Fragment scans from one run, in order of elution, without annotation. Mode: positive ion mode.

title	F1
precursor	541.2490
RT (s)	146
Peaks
91.0545=7%
95.0876=5%
105.0770=6%
128.0594=6%
211.0793=6%
229.0890=40%
230.0970=17%
247.0948=11%
257.0855=18%
284.1570=8%
305.2025=6%
328.1709=15%
347.1117=49%
348.1163=6%
379.1941=14%
380.2173=5%
391.0688=6%
397.2056=7%
405.2025=29%
405.2244=5%
408.2274=8%
423.2226=100%
424.2165=39%
497.2172=9%
498.2223=7%
523.2361=15%
524.2431=18%
541.2514=40%

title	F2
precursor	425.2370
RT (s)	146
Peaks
97.0634=8%
119.0885=8%
123.1026=8%
135.0910=21%
137.0771=13%
145.0971=15%
147.1040=9%
155.0014=13%
157.1015=10%
160.1141=8%
167.0585=8%
168.9952=9%
184.1217=19%
199.0920=9%
203.1477=23%
205.0734=10%
210.1341=9%
212.0899=16%
214.8202=29%
223.1551=17%
249.1747=9%
259.1013=46%
272.1082=12%
282.2772=13%
288.8029=12%
357.2738=13%
364.2656=11%
425.2337=100%

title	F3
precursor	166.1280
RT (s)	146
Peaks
77.0406=13%
79.0573=25%
80.0530=51%
81.0596=18%
89.0426=12%
91.0545=21%
93.0601=41%
94.0689=77%
95.0759=77%
96.0833=41%
108.0845=100%
109.0877=9%
115.0574=76%
122.0990=75%
123.1042=15%
127.0601=14%
128.0676=15%
139.0546=10%
140.0548=10%
141.0564=7%
141.0652=9%
141.0762=17%
142.0690=8%
150.0519=9%
152.0641=27%
153.0680=20%
163.0567=17%
164.0721=9%

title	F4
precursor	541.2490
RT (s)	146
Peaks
91.0562=7%
121.0650=6%
133.1021=10%
135.1228=6%
136.0759=6%
144.9996=7%
176.0081=10%
176.0990=11%
183.1084=9%
192.1395=12%
229.0894=30%
257.0831=8%
260.1194=8%
273.1633=7%
312.1563=10%
320.2273=6%
328.1667=7%
329.1375=5%
347.1163=22%
379.1896=14%
405.2170=16%
423.2229=100%
424.2240=19%
432.7456=6%
497.2292=7%
498.2293=7%
523.2418=22%
541.2531=46%

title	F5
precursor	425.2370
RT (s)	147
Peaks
79.0602=12%
107.0786=12%
108.0870=12%
109.1059=12%
117.0687=13%
120.0835=14%
133.1061=22%
143.0863=25%
146.1012=26%
148.1161=12%
151.1093=14%
160.1128=13%
170.1033=11%
172.1144=18%
181.1073=20%
183.0106=15%
190.1272=24%
192.1319=19%
198.1333=13%
206.1140=14%
211.0768=18%
219.1637=12%
259.0971=16%
290.9998=17%
296.3306=13%
311.1562=12%
407.2199=18%
425.2376=100%

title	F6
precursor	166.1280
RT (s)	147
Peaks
77.0386=10%
80.0532=17%
81.0589=8%
84.9330=9%
89.0410=8%
91.0536=8%
93.0599=18%
94.0681=100%
95.0736=9%
96.0849=12%
108.0837=31%
113.0418=11%
114.0479=13%
115.0570=74%
122.0992=27%
127.0580=10%
128.0656=8%
139.0558=14%
140.0263=7%
140.0491=13%
140.0599=9%
141.0569=8%
141.0762=12%
151.0580=7%
152.0665=63%
153.0753=9%
163.0550=18%
164.0654=17%

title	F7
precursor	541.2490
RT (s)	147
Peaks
133.1044=8%
141.0208=15%
142.0879=9%
149.1221=11%
156.0890=8%
157.1067=9%
171.0854=13%
173.0584=11%
182.1149=8%
192.1414=9%
226.0918=18%
229.0854=28%
247.0970=8%
257.0779=16%
257.0924=11%
268.1608=7%
285.0492=7%
328.1739=9%
376.2574=11%
379.2424=11%
382.2552=10%
390.0612=9%
423.2198=100%
424.2144=8%
429.2493=13%
497.2238=11%
523.2340=8%
541.2467=17%

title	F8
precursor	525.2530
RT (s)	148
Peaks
91.0576=5%
117.0731=3%
217.1230=4%
241.0875=3%
363.1990=14%
407.2255=100%
408.2291=28%

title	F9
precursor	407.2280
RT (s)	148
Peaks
93.0705=50%
105.0716=39%
107.0874=37%
117.0694=38%
117.0820=37%
119.0896=49%
121.1039=40%
129.0457=34%
130.0681=35%
131.0889=72%
141.0715=62%
142.0812=32%
143.0860=85%
145.1040=68%
151.0970=53%
157.1039=36%
158.1094=33%
159.1212=64%
167.0892=100%
176.0750=49%
196.1319=47%
209.1325=48%
216.9874=52%
225.1285=50%
250.1494=43%
259.1466=37%
263.1445=53%
335.7586=39%

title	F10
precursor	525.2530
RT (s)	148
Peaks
217.1235=4%
241.0887=3%
363.1978=17%
407.2232=100%
408.2268=28%
409.2280=4%

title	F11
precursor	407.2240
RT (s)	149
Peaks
77.0408=35%
103.0588=29%
120.0831=28%
131.0876=39%
136.0678=40%
143.0866=48%
145.1024=63%
155.0878=44%
157.1048=61%
159.1229=30%
164.1083=34%
169.1044=55%
179.0950=38%
183.1281=31%
195.1213=31%
199.1606=29%
204.1037=46%
204.1315=66%
206.0737=65%
211.1500=44%
213.0922=75%
222.0984=43%
223.1076=43%
254.1015=34%
254.9436=31%
264.2114=31%
363.2002=32%
407.2294=100%

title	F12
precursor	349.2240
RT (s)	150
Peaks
91.0571=45%
105.0727=29%
115.0575=31%
117.0731=26%
128.0655=52%
129.0729=72%
131.0886=24%
141.0734=69%
142.0799=25%
143.0887=34%
153.0736=49%
154.0799=35%
155.0891=83%
165.0736=64%
166.0809=41%
167.0890=100%
168.0954=26%
169.1049=51%
178.0819=25%
179.0886=44%
181.1051=72%
182.1112=22%
183.1210=22%
193.1054=34%
195.1205=36%
205.1059=21%
207.1222=28%
209.1364=29%

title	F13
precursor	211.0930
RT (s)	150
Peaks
115.0572=60%
116.0603=5%
139.0574=7%
140.0531=44%
141.0582=7%
142.0667=8%
152.0647=4%
153.0726=3%
165.0732=3%
166.0685=13%
167.0654=26%
168.0723=28%
169.0799=100%
170.0830=9%
192.0716=18%
193.0805=60%
194.0837=4%
211.0914=12%

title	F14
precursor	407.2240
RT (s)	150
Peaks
91.0542=50%
93.0745=19%
115.0584=19%
120.0861=21%
129.0731=50%
145.1055=46%
153.0738=36%
155.0865=20%
159.1188=21%
166.0848=19%
167.0921=21%
170.0607=19%
179.0887=25%
181.0951=25%
183.1187=27%
184.1106=19%
186.1324=22%
190.1615=19%
192.1441=21%
203.1866=23%
217.1202=21%
221.1394=27%
223.1493=26%
236.1564=19%
331.2217=20%
349.2201=24%
363.2072=24%
407.2260=100%

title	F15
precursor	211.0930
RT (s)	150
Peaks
115.0572=56%
116.0607=4%
128.0660=4%
139.0551=7%
140.0529=35%
141.0564=6%
141.0749=3%
142.0686=7%
152.0673=4%
165.0724=5%
166.0700=12%
167.0651=25%
168.0713=23%
169.0798=100%
170.0841=10%
178.0829=5%
192.0723=17%
193.0802=55%
194.0847=6%
211.0914=9%

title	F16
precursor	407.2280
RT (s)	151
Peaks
82.0664=29%
91.0554=20%
95.0865=13%
105.0713=19%
106.0734=15%
129.0732=35%
131.0871=44%
141.0740=17%
143.0906=21%
145.1032=17%
146.1000=14%
150.1289=21%
154.0764=14%
155.0822=14%
157.1040=15%
161.1032=13%
169.1051=13%
171.1203=16%
192.1425=17%
193.1035=32%
195.1179=17%
205.0981=15%
222.1041=14%
237.1346=14%
241.0878=23%
319.0524=19%
331.2029=14%
407.2282=100%

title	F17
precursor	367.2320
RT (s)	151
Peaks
77.0420=18%
79.0572=27%
91.0573=100%
105.0730=73%
115.0570=30%
117.0730=48%
128.0650=45%
129.0732=75%
131.0892=47%
141.0734=57%
142.0800=22%
143.0882=39%
145.1044=23%
153.0733=40%
154.0803=27%
155.0891=66%
157.1051=20%
165.0739=37%
166.0812=24%
167.0894=68%
168.0954=23%
169.1048=39%
178.0818=22%
179.0891=27%
181.1048=49%
183.1205=19%
193.1058=20%
195.1206=22%

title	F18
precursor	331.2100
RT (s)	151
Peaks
91.0568=69%
128.0649=28%
129.0722=39%
145.1043=31%
155.0874=36%
165.0742=100%
166.0846=66%
167.0896=40%
169.1059=35%
178.0796=77%
179.0863=89%
181.1052=76%
191.0875=66%
193.1034=58%
202.0822=51%
203.0913=63%
204.0999=39%
205.1056=72%
206.1133=46%
207.1204=66%
215.0876=43%
216.0973=33%
217.1067=49%
219.1217=55%
221.1333=29%
231.1199=37%
257.1397=61%
331.2132=53%

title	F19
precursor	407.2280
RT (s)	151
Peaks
79.0549=11%
105.0743=44%
115.0555=28%
120.0851=12%
133.1070=12%
136.0823=21%
141.0762=19%
145.1082=14%
149.1266=12%
159.1203=13%
165.0762=10%
169.0893=12%
169.1067=11%
181.0928=10%
183.0775=14%
183.1190=15%
184.1230=13%
187.1495=9%
193.1081=22%
196.1391=13%
203.0902=18%
207.1208=12%
221.1037=10%
241.0913=13%
249.1263=13%
331.2243=10%
349.2082=12%
407.2290=100%

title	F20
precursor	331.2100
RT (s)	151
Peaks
91.0585=36%
128.0662=40%
141.0722=22%
153.0744=41%
165.0729=31%
167.0869=32%
169.1035=29%
178.0823=57%
179.0893=100%
181.1060=32%
191.0908=63%
192.0958=32%
193.1062=37%
202.0832=44%
203.0891=40%
204.0931=27%
205.1033=59%
207.1183=45%
215.0907=30%
216.0949=25%
217.1056=57%
219.1225=50%
235.1129=24%
242.1101=30%
243.1201=23%
247.1551=27%
303.2178=29%
331.2058=31%

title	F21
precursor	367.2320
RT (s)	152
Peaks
77.0417=22%
79.0572=25%
91.0575=100%
105.0732=74%
115.0572=30%
117.0729=43%
128.0650=40%
129.0730=72%
131.0887=45%
141.0735=60%
142.0803=24%
143.0889=34%
145.1048=22%
153.0731=38%
154.0803=27%
155.0890=66%
157.1049=22%
165.0737=40%
166.0806=25%
167.0889=66%
168.0956=19%
169.1048=36%
178.0818=21%
179.0889=28%
181.1052=47%
183.1204=19%
193.1051=21%
195.1205=23%

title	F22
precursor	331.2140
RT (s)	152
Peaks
91.0593=48%
105.0728=34%
141.0732=29%
155.0894=49%
165.0750=31%
166.0782=32%
167.0898=87%
178.0816=34%
179.0886=100%
181.1060=62%
191.0898=81%
192.0971=31%
193.1046=75%
202.0805=36%
203.0889=88%
205.1055=60%
206.1110=41%
207.1210=29%
215.0882=33%
217.1043=56%
219.1259=38%
231.1194=45%
233.1350=44%
241.1042=45%
243.1191=30%
245.1365=40%
257.1365=46%
331.2120=34%

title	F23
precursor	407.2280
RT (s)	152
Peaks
91.0563=28%
95.0855=24%
105.0722=21%
108.0760=16%
115.0588=17%
119.0870=28%
120.9746=16%
121.1036=37%
123.1166=18%
142.0786=19%
143.0884=46%
155.0880=26%
161.0934=46%
167.0878=22%
169.1016=22%
178.0793=17%
179.0891=16%
181.1035=36%
183.0773=16%
192.1449=17%
211.1164=17%
223.0927=29%
236.1483=24%
249.1677=19%
303.2298=19%
349.2169=30%
350.2302=19%
407.2247=100%

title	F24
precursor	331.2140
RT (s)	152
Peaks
91.0580=82%
105.0719=46%
128.0655=76%
129.0774=74%
131.0878=46%
141.0730=74%
165.0752=72%
166.0795=61%
167.0911=74%
178.0805=76%
179.0887=91%
181.1039=56%
191.0915=83%
193.1055=72%
202.0797=67%
203.0864=79%
204.0972=93%
205.1045=67%
206.1139=57%
207.1208=75%
215.0901=48%
217.1053=44%
218.1099=57%
219.1221=100%
220.1260=62%
243.1209=50%
247.1524=59%
331.2100=75%

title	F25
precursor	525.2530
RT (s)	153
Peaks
217.1237=5%
241.0871=3%
363.1972=16%
364.2015=4%
407.2236=100%
408.2275=28%
409.2288=3%

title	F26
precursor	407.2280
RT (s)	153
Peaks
79.0551=9%
91.0563=14%
93.0716=14%
129.0734=20%
131.0892=15%
133.1026=19%
145.1062=11%
146.0981=9%
167.0871=9%
170.1000=12%
173.1199=21%
178.0938=13%
181.1107=14%
182.1078=9%
183.1213=34%
185.1325=12%
192.1388=16%
193.1053=17%
195.1226=29%
217.1218=13%
220.0871=18%
241.0817=10%
243.1032=11%
290.9962=17%
313.2050=11%
349.2217=14%
363.1945=13%
407.2273=100%

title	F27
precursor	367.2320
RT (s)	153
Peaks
77.0413=23%
79.0571=29%
91.0571=100%
105.0728=78%
115.0573=34%
117.0730=46%
128.0653=41%
129.0730=76%
131.0890=46%
141.0734=60%
142.0801=22%
143.0889=35%
145.1048=22%
153.0739=42%
154.0807=26%
155.0891=73%
157.1039=23%
165.0736=41%
166.0802=28%
167.0890=67%
168.0960=21%
169.1044=40%
178.0818=21%
179.0885=31%
181.1054=50%
183.1205=20%
193.1052=21%
195.1211=24%

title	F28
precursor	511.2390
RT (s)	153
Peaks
91.0574=4%
129.0723=3%
217.1248=4%
241.0877=4%
363.2005=16%
364.2012=3%
407.2264=100%
408.2293=30%
409.2346=3%

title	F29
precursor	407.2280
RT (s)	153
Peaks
91.0567=12%
93.9284=17%
117.0736=10%
119.0856=16%
129.0742=9%
131.0869=10%
132.0912=9%
141.0784=8%
144.0795=7%
155.0893=13%
163.1302=9%
167.9915=7%
171.1147=11%
175.0369=12%
177.0720=7%
179.0873=8%
181.0699=7%
193.1052=8%
195.1155=9%
202.0542=14%
213.0861=16%
217.1241=19%
225.1611=14%
241.0844=10%
291.0095=6%
321.2278=9%
364.1986=10%
407.2277=100%

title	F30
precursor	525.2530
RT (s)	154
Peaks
91.0571=3%
217.1239=3%
363.1991=11%
407.2269=100%
408.2289=27%
409.2365=3%

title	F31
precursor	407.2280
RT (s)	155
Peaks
91.0569=8%
105.0690=18%
108.0823=11%
120.0849=9%
121.0708=12%
123.1261=7%
131.0843=10%
143.0896=7%
153.0736=9%
155.0833=8%
157.1060=8%
167.0923=6%
178.1226=7%
183.1200=13%
192.1481=6%
213.0953=6%
217.1272=11%
221.0958=10%
221.1344=11%
229.1484=7%
241.0847=9%
249.0174=7%
259.0845=6%
263.1868=7%
321.2267=7%
363.1935=16%
364.2005=8%
407.2249=100%

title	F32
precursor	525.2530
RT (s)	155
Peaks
91.0544=6%
93.0738=5%
105.0704=6%
118.0781=3%
119.0861=3%
143.0916=4%
145.1005=4%
157.1088=4%
217.1201=4%
306.1917=3%
363.2046=9%
388.0690=4%
407.2253=100%
408.2275=27%

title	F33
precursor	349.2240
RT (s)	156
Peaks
91.0575=55%
105.0733=36%
115.0572=28%
117.0736=32%
128.0656=58%
129.0733=80%
131.0888=25%
141.0733=82%
142.0797=31%
143.0892=34%
153.0729=53%
154.0802=33%
155.0891=86%
157.1037=21%
165.0736=62%
166.0810=40%
167.0893=100%
168.0957=27%
169.1048=53%
178.0822=24%
179.0896=41%
181.1053=73%
183.1196=26%
193.1046=36%
195.1208=37%
205.1062=21%
207.1210=25%
209.1365=42%

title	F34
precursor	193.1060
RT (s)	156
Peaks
106.0679=8%
115.0570=11%
120.0859=10%
121.0923=5%
127.0542=3%
128.0632=12%
134.0987=14%
141.0730=9%
150.0497=7%
151.0582=26%
152.0648=59%
153.0730=20%
154.0833=3%
163.0571=9%
164.0658=9%
165.0746=68%
166.0796=18%
167.0845=9%
176.0666=9%
177.0730=7%
178.0820=100%
179.0882=14%
189.0726=6%
190.0781=3%
191.0881=5%
193.1085=5%

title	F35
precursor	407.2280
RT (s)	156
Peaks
86.0623=12%
91.0587=7%
95.0914=8%
103.0584=8%
117.0742=10%
119.0879=9%
120.0792=9%
123.0873=9%
128.0680=12%
129.0734=9%
145.0816=10%
146.1047=10%
157.1041=9%
159.0843=8%
167.0976=8%
169.1021=12%
172.8284=9%
181.1084=11%
213.1177=9%
213.1349=14%
213.1581=7%
217.1238=7%
221.1041=7%
223.1443=9%
276.9833=14%
349.2248=9%
363.2011=11%
407.2241=100%

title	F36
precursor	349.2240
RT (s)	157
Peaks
91.0577=58%
105.0725=27%
115.0581=29%
117.0725=22%
128.0653=54%
129.0733=76%
131.0891=22%
141.0734=67%
142.0802=29%
143.0889=37%
153.0738=44%
154.0806=25%
155.0893=82%
165.0730=71%
166.0810=35%
167.0896=100%
168.0968=24%
169.1037=46%
178.0825=21%
179.0902=51%
180.0960=21%
181.1052=72%
183.1198=24%
193.1047=26%
195.1206=38%
205.1043=20%
207.1218=26%
209.1365=36%

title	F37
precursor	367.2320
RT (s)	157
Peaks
77.0423=22%
79.0572=30%
91.0571=100%
103.0571=26%
105.0731=73%
115.0574=37%
117.0735=45%
128.0659=39%
129.0730=71%
131.0893=39%
141.0735=62%
142.0806=25%
143.0894=43%
153.0732=40%
154.0804=29%
155.0891=67%
157.1045=22%
165.0733=34%
166.0800=26%
167.0889=70%
168.0946=22%
169.1044=37%
178.0823=21%
179.0882=29%
181.1045=44%
183.1186=23%
193.1053=22%
195.1200=29%

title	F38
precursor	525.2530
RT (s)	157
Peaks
79.0576=4%
91.0580=4%
93.0726=3%
105.0714=5%
107.0519=3%
128.0583=3%
129.0729=4%
131.0909=3%
133.1077=7%
143.0866=4%
183.1218=4%
229.0880=21%
285.1468=3%
328.1729=4%
363.1967=9%
379.1941=12%
389.2131=5%
405.2042=10%
407.2260=100%
408.2250=25%
423.2178=16%
509.2210=4%

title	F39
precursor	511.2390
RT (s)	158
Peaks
91.0565=4%
213.0925=3%
217.1217=4%
363.1988=15%
407.2254=100%
408.2287=26%

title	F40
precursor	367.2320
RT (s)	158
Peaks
79.0575=27%
91.0572=100%
93.0728=25%
103.0552=31%
105.0733=68%
115.0579=33%
117.0729=47%
128.0661=43%
129.0736=77%
131.0892=39%
141.0734=51%
142.0794=21%
143.0896=27%
145.1044=29%
153.0736=34%
154.0800=27%
155.0893=61%
157.1058=20%
165.0729=34%
166.0815=27%
167.0896=66%
169.1049=31%
178.0816=24%
179.0891=29%
181.1036=37%
182.1085=19%
183.1213=24%
193.1066=26%

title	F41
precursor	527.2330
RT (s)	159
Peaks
91.0555=7%
95.0509=6%
117.0725=7%
121.1037=8%
129.0739=8%
144.0794=6%
229.0880=92%
230.0908=11%
247.0994=7%
271.1006=11%
283.1351=6%
285.1498=11%
289.1109=12%
328.1710=18%
379.1933=35%
397.2046=10%
405.2105=29%
406.2152=11%
407.2254=9%
408.2318=32%
423.2187=100%
424.2261=31%
427.2106=10%
441.2408=6%
465.2339=25%
483.2393=9%
509.2281=11%
527.2382=12%

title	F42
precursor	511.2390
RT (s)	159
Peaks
91.0573=5%
117.0739=3%
129.0731=4%
363.1992=12%
407.2257=100%
408.2299=22%

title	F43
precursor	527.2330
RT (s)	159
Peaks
77.0425=9%
91.0574=16%
93.0748=10%
95.0500=9%
105.0723=8%
107.0872=8%
163.0387=8%
229.0877=68%
230.0956=14%
239.1147=10%
247.0973=21%
271.1024=11%
289.1079=14%
328.1710=15%
333.1106=8%
379.1917=21%
397.2079=15%
405.2094=44%
406.2140=18%
407.2252=13%
408.2346=18%
423.2210=100%
424.2248=32%
441.2263=15%
442.2365=11%
465.2349=22%
483.2366=12%
527.2316=26%

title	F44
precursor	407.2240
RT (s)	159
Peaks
120.0843=30%
130.0704=34%
164.1142=28%
167.9993=31%
172.1115=30%
178.1174=29%
181.1034=54%
183.1224=30%
205.9900=65%
207.0073=39%
217.9876=41%
220.0048=54%
233.0098=28%
234.0195=48%
250.9813=29%
261.0601=30%
263.0593=28%
264.9919=81%
266.1032=35%
271.1170=29%
277.9930=41%
287.0722=42%
291.0025=63%
316.2052=46%
321.0580=68%
362.0953=40%
374.0839=52%
407.2220=100%

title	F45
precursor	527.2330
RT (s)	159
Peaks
91.0553=10%
93.0721=8%
129.0722=7%
130.0799=6%
131.0899=8%
145.1033=6%
173.0931=6%
229.0891=35%
229.1100=7%
247.0957=5%
285.1531=8%
310.1560=6%
328.1710=23%
364.2046=6%
379.1896=33%
380.1957=13%
397.1940=6%
405.2107=37%
406.2148=15%
408.2294=16%
423.2202=100%
424.2217=13%
440.2048=6%
441.2357=22%
465.2362=17%
483.2462=8%
509.2265=15%
514.0367=5%

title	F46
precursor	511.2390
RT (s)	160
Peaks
79.0591=3%
91.0582=4%
93.0719=3%
105.0711=5%
117.0714=4%
131.0864=5%
181.1073=3%
213.0905=4%
217.1199=5%
363.1998=17%
364.2119=4%
389.2114=3%
407.2263=100%
408.2289=23%
409.2299=7%

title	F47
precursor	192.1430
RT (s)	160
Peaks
77.0405=5%
79.0580=7%
80.0526=5%
91.0574=11%
94.0695=5%
105.0710=5%
106.0691=46%
107.0759=19%
108.0814=9%
116.0521=4%
118.0683=11%
119.0757=11%
120.0839=75%
121.0903=31%
122.0995=16%
123.0908=5%
131.0781=5%
132.0849=7%
133.0924=5%
134.1002=100%
135.1044=9%
148.1155=18%
149.1239=5%
151.0596=5%
152.0657=8%
158.0984=4%
165.0732=6%
178.0817=12%

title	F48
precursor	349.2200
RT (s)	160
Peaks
91.0568=60%
105.0729=54%
115.0564=26%
117.0732=50%
128.0651=40%
129.0720=87%
141.0739=52%
142.0813=26%
143.0885=36%
153.0740=51%
154.0790=43%
155.0883=83%
157.1053=25%
165.0743=54%
166.0813=28%
167.0899=100%
168.0987=29%
169.1028=50%
178.0831=31%
179.0899=49%
180.0964=28%
181.1057=63%
193.1082=37%
194.1107=23%
195.1219=29%
205.1048=25%
207.1218=40%
209.1366=22%

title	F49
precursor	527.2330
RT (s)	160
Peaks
91.0578=16%
95.0494=6%
119.0904=6%
129.0716=7%
131.0923=6%
150.0951=7%
151.0486=10%
229.0895=62%
230.0934=6%
247.0972=14%
271.0982=8%
285.1475=15%
289.1057=9%
328.1729=16%
333.1012=7%
379.1982=41%
397.1965=7%
405.2084=39%
408.2293=23%
423.2224=100%
424.2173=26%
424.2686=8%
441.2313=21%
465.2270=20%
483.2525=11%
484.2575=6%
509.2213=22%
527.2408=6%

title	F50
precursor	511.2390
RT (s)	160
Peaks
91.0589=6%
105.0727=3%
117.0714=4%
155.0885=4%
217.1272=4%
363.2004=10%
364.1950=4%
407.2253=100%
408.2298=16%

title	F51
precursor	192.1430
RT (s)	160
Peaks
77.0417=7%
79.0563=4%
91.0576=7%
92.0508=5%
93.0704=7%
103.0606=4%
106.0683=23%
107.0739=21%
108.0825=7%
115.0584=4%
118.0665=5%
119.0759=10%
120.0835=68%
121.0913=24%
122.0980=16%
132.0844=7%
133.0912=4%
134.0997=100%
135.0674=4%
135.1011=8%
144.0837=5%
148.1162=17%
149.1198=4%
152.0650=5%
159.1071=5%
164.0575=4%
165.0706=6%
178.0792=5%
